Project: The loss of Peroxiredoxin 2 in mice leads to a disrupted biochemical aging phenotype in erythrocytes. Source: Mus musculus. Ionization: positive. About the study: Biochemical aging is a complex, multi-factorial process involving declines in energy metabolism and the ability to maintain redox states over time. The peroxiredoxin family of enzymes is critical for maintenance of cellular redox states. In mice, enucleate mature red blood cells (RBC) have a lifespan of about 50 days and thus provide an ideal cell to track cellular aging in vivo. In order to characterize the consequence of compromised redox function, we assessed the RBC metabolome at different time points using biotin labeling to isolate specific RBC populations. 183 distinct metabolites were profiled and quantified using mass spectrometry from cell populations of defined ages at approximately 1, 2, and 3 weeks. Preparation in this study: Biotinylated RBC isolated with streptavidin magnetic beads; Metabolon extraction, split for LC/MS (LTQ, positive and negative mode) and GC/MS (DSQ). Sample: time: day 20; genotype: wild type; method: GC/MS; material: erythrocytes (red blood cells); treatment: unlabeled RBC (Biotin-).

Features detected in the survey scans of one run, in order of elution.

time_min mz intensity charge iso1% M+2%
16.53 146.5 1.2e5 - - -
16.53 77.0 9.3e4 - - -
16.53 280.5 2.1e5 - - -
16.53 329.0 6.8e4 - - -
16.54 197.2 1.0e5 - - -
16.54 430.2 8.2e4 - - -
16.54 237.1 6.9e4 - - -
16.54 355.2 1.8e5 - - -
16.54 251.1 9.1e4 - - -
16.54 115.1 7.3e4 - - -
16.55 357.1 7.1e4 1 27 -
16.56 135.1 1.2e5 - - -
16.56 268.1 7.2e4 - - -
16.56 356.2 1.0e5 - - -
16.56 134.0 6.6e4 - - -
16.57 95.5 1.2e5 - - -
16.57 428.4 8.5e4 - - -
16.57 190.2 8.2e4 - - -
16.58 96.3 1.4e5 - - -
16.58 195.2 9.5e4 - - -
16.58 267.1 2.4e5 - - -
16.58 269.0 7.2e4 - - -
16.59 149.1 9.4e4 - - -
16.59 163.0 8.1e4 - - -
16.59 219.3 7.6e4 - - -
16.59 340.8 3.1e5 - - -
16.59 325.1 2.4e5 - - -
16.59 279.8 9.5e4 - - -
16.59 265.7 8.1e4 - - -
16.60 249.2 1.2e5 - - -
16.60 146.0 1.1e5 - - -
16.60 266.3 8.5e4 - - -
16.60 194.2 8.4e4 - - -
16.61 324.2 6.9e4 - - -
16.61 97.1 8.9e4 - - -
16.61 131.1 7.9e4 - - -
16.61 78.1 7.7e4 - - -
16.61 89.2 6.7e4 - - -
16.62 193.4 1.0e5 - - -
16.62 278.9 9.1e4 - - -
16.62 103.0 7.6e4 - - -
16.62 118.5 6.8e4 - - -
16.63 55.1 7.2e4 - - -
16.63 279.2 9.7e4 - - -
16.64 179.1 8.4e4 - - -
16.64 115.1 8.0e4 - - -
16.65 429.1 2.5e5 - - -
16.65 489.2 7.5e4 1 46 -
16.65 328.0 6.8e4 - - -
16.65 211.2 6.6e4 - - -
16.65 97.0 7.5e4 - - -
16.65 76.9 6.4e4 - - -
16.66 72.3 1.4e5 - - -
16.66 415.1 1.3e5 - - -
16.67 177.2 7.7e4 - - -
16.67 77.2 8.9e4 - - -
16.68 135.3 8.0e4 - - -
16.68 197.0 6.5e4 - - -
16.68 72.4 2.7e5 - - -
16.69 72.0 1.3e5 - - -
16.69 340.2 1.0e5 - - -
16.69 248.9 9.4e4 - - -
16.69 163.2 7.8e4 - - -
16.69 355.0 1.8e5 - - -
16.69 401.2 1.2e5 - - -
16.69 149.1 1.1e5 - - -
16.69 279.9 1.0e5 - - -
16.69 117.0 7.1e4 - - -
16.69 96.6 6.7e4 - - -
16.70 205.4 1.6e5 - - -
16.70 280.3 1.9e5 - - -
16.70 220.8 1.0e5 - - -
16.70 326.0 8.3e4 - - -
16.71 176.9 8.9e4 - - -
16.71 279.3 8.5e4 - - -
16.71 284.3 6.5e4 - - -
16.71 357.2 8.4e4 1 24 -
16.71 430.0 7.8e4 - - -
16.71 97.1 7.5e4 - - -
16.72 148.1 1.6e5 - - -
16.72 251.3 7.3e4 - - -
16.72 146.3 6.5e4 - - -
16.73 343.1 1.8e5 - - -
16.73 176.2 6.7e4 - - -
16.73 145.6 6.6e4 - - -
16.73 209.9 6.8e4 - - -
16.74 194.1 8.0e4 - - -
16.74 194.5 7.0e4 - - -
16.75 220.5 9.1e4 - - -
16.75 249.0 1.0e5 - - -
16.75 203.7 6.4e4 - - -
16.76 221.1 1.8e5 - - -
16.76 280.5 1.7e5 - - -
16.76 342.8 7.3e4 - - -
16.76 163.2 7.0e4 - - -
16.76 103.1 6.6e4 - - -
16.77 177.2 8.5e4 - - -
16.78 204.2 7.4e4 - - -
16.78 190.2 8.5e4 - - -
16.78 176.2 6.6e4 - - -
